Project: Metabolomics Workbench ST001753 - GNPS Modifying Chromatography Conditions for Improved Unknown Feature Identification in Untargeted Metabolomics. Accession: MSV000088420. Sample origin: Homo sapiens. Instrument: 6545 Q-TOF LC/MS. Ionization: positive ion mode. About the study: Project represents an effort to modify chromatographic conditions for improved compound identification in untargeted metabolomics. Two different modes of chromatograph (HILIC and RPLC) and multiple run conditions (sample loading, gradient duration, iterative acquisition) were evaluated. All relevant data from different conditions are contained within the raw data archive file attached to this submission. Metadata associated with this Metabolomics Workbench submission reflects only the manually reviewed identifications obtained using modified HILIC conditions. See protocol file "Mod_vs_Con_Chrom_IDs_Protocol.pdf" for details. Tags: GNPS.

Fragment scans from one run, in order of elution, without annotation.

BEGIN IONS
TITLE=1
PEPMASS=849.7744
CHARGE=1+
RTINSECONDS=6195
95.0853 5
97.1019 2
153.1276 2
263.2352 2
339.2861 2
549.4849 59
550.4902 100
551.4961 11
552.5132 5
575.5007 21
576.5046 55
577.5153 18
578.5208 40
579.5226 5
603.5333 11
604.5381 36
605.5410 3
832.7391 5
849.7733 58
END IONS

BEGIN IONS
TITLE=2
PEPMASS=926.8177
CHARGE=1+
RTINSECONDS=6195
46.0652 100
926.8144 10
END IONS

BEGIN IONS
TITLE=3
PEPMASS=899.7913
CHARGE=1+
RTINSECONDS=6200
57.0695 2
81.0688 3
95.0857 3
261.2206 9
262.2234 3
264.2360 2
265.2506 3
339.2880 4
340.2923 4
575.5029 3
576.5038 6
599.5031 30
600.5056 79
601.5159 23
602.5217 42
603.5308 17
604.5367 32
605.5376 3
625.5161 2
626.5217 5
864.7488 4
882.7593 27
883.7630 4
899.7871 100
END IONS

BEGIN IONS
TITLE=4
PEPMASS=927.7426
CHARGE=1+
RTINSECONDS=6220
46.0655 32
47.0686 1
927.7392 100
END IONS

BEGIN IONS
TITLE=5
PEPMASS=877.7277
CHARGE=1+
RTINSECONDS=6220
46.0654 92
47.0689 6
621.4869 2
877.7247 100
END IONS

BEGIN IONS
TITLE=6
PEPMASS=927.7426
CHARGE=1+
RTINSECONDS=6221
46.0655 40
47.0701 1
57.0701 1
927.7393 100
END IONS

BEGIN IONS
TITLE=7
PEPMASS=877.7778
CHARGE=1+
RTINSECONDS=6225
46.0652 100
47.0690 4
END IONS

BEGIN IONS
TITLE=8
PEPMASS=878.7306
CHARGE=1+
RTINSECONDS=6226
46.0656 47
47.0686 2
574.4756 1
878.7265 100
END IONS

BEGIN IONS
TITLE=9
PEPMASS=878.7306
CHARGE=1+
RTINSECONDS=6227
46.0656 45
47.0689 6
574.4813 2
622.4845 1
878.7271 100
END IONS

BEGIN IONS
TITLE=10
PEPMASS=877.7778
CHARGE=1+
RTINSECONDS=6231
46.0653 100
47.0684 7
END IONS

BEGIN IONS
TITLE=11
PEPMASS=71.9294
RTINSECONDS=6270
42.0346 25
44.0500 24
45.0337 9
55.0538 6
55.9347 84
55.9575 21
56.9349 3
56.9671 4
57.0583 19
71.9296 100
END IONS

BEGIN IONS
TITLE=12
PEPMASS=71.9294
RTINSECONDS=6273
42.0343 25
44.0500 23
55.0541 4
55.9348 81
55.9576 27
56.0502 10
57.0575 4
70.0640 3
71.9291 100
END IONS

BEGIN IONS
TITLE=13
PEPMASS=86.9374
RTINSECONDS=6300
44.9926 4
53.9395 8
55.9350 5
56.9428 10
58.9397 3
69.9339 100
70.9420 45
END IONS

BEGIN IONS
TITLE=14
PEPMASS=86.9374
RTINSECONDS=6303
53.9396 24
55.9352 11
56.9426 36
57.9331 6
58.9401 5
58.9598 4
69.9342 100
70.9421 63
71.9520 2
86.9376 7
END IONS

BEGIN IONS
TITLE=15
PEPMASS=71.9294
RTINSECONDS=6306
42.0334 4
43.0548 3
44.0132 3
44.0503 4
55.0543 3
55.9347 59
55.9572 6
56.0495 5
57.0558 3
71.9293 100
END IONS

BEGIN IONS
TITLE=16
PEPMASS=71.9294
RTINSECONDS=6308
42.0339 15
44.0501 31
55.0547 7
55.9347 100
55.9566 5
56.0503 8
57.0587 8
71.9295 99
END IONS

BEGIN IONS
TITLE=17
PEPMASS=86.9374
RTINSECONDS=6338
53.9392 3
55.9348 16
56.9420 19
57.9329 6
58.9399 7
69.9341 100
70.9417 38
86.9371 9
END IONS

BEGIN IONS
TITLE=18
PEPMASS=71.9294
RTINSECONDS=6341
42.0338 5
43.9524 3
44.0504 8
53.3064 1
53.9368 1
55.0545 5
55.9349 56
55.9568 4
56.0509 5
57.0584 5
69.9379 2
71.9294 100
END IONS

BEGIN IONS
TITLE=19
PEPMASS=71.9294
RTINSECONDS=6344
42.0344 8
44.0500 9
55.0537 2
55.9351 55
55.9566 5
56.3383 2
57.0570 8
71.9292 100
END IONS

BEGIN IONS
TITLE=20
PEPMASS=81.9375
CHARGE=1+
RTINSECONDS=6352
53.0400 60
54.0353 100
54.0690 5
54.9481 63
55.0430 6
79.0515 22
80.0488 55
END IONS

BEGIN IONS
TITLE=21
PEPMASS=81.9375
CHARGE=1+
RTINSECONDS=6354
53.9369 13
54.0331 92
55.0549 100
55.0703 17
55.0818 6
55.9351 6
67.0416 50
END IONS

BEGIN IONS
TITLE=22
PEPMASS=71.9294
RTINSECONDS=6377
42.0339 19
44.0505 14
55.0531 2
55.9345 79
55.9581 9
57.0572 17
70.0649 2
71.9296 100
END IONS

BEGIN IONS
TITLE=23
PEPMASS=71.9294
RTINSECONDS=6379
42.0339 10
44.0501 15
55.0514 2
55.9348 84
55.9574 8
56.0492 6
56.1155 2
57.0565 8
71.9296 100
END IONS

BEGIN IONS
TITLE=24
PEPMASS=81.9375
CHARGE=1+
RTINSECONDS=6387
43.0424 100
43.0632 8
54.0339 81
61.9949 10
79.9433 75
END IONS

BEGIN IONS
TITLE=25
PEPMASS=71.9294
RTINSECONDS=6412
40.3337 3
42.0339 9
44.0139 5
44.0492 10
55.0535 2
55.9348 94
56.0501 9
57.0571 7
70.0665 7
71.9297 100
END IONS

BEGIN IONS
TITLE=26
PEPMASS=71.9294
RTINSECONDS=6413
42.0343 17
42.4149 1
43.9514 5
44.0501 16
44.6776 3
53.0391 4
55.0543 7
55.9349 57
55.9571 5
56.0492 5
56.8319 2
56.9339 2
57.0571 15
71.9297 100
END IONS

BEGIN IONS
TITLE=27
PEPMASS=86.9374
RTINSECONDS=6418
43.0176 3
44.0492 19
53.9385 20
55.9346 9
56.9424 10
57.0542 12
58.9408 7
69.9340 100
70.9418 40
END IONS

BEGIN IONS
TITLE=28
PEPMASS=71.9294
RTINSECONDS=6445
40.0569 2
42.0341 11
43.0431 2
44.0129 2
44.0499 24
55.0542 21
55.9347 72
55.9578 7
56.0494 19
57.0578 38
71.9296 100
END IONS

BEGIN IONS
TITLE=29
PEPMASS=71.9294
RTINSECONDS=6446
42.0336 17
44.0504 43
53.0392 5
55.0541 18
55.9348 100
55.9568 18
56.0490 6
57.0583 8
70.0650 15
71.9294 54
END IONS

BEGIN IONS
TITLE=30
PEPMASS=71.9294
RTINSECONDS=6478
41.0380 7
42.0340 30
44.0503 27
53.0378 5
55.0543 13
55.9347 87
55.9588 11
56.0495 30
56.9351 4
56.9451 2
57.0573 24
71.9293 100
END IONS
